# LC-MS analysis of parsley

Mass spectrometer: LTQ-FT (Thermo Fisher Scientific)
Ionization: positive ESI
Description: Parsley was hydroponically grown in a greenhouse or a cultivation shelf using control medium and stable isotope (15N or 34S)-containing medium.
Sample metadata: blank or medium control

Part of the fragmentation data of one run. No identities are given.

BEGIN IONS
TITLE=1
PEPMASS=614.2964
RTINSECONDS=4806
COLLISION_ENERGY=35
388.4131 210
465.4133 199
507.4470 215
526.4888 235
554.9778 225
567.4671 268
568.4370 293
573.1776 782
595.3823 402
596.2647 999
END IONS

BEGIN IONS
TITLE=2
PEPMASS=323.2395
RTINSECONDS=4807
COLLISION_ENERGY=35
135.0562 218
149.0890 177
163.0708 214
183.0704 199
197.2234 152
209.1740 168
247.2505 293
287.3479 238
305.3256 999
308.2072 195
END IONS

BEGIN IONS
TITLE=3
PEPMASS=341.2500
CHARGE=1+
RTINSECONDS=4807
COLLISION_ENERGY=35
121.0625 65
135.0725 62
149.0006 50
175.0800 28
231.2313 32
247.2974 89
300.9630 35
306.2744 31
323.3174 881
324.3236 999
END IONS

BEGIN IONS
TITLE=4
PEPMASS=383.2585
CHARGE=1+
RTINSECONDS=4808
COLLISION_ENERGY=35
242.2210 48
295.2416 50
325.1706 46
327.1091 212
337.3654 57
341.8867 103
347.0488 44
364.7810 187
365.4044 999
373.9632 99
END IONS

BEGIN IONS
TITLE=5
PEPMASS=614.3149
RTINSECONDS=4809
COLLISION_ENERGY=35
409.3480 221
529.4106 205
553.4875 188
560.3179 214
577.4163 243
578.1603 439
579.0226 302
595.6184 999
596.5847 616
605.3821 232
END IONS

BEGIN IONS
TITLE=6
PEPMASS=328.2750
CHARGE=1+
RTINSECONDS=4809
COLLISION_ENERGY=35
96.9726 35
110.9324 34
128.9842 36
143.0324 40
214.1889 70
228.2618 42
250.1781 73
282.3384 39
300.3115 38
310.2575 999
END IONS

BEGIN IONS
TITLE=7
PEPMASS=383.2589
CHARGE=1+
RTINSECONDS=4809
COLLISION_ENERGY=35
239.2307 30
324.4015 36
325.2642 77
327.2422 172
341.7711 224
347.1439 35
356.1713 28
360.8249 28
365.2809 999
367.3149 33
END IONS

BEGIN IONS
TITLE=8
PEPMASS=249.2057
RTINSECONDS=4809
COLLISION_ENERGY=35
94.9998 77
100.9604 48
114.9961 419
116.9161 168
173.0152 999
193.1954 96
203.1748 44
205.0785 53
208.1336 90
231.1415 264
END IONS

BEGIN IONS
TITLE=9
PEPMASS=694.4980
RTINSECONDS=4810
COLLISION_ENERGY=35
607.2209 21
607.8891 26
616.2596 21
626.1636 20
658.1658 37
663.4785 999
672.2629 21
676.0171 108
685.1893 21
END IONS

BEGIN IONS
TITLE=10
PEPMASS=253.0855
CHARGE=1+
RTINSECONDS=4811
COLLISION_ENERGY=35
103.1055 46
128.9405 84
151.0066 999
152.0512 56
195.0892 78
207.1143 44
217.0455 63
225.2285 139
235.2667 200
238.0412 197
END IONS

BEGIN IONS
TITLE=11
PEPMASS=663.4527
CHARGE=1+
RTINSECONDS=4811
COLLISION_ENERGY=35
495.4097 56
550.6753 22
551.3137 469
607.3619 999
END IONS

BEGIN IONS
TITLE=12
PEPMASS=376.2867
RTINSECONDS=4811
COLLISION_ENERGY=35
122.0610 40
151.1155 27
313.7849 25
327.3671 999
340.9245 70
345.3491 22
357.4273 540
358.4084 133
359.2990 33
366.7960 31
END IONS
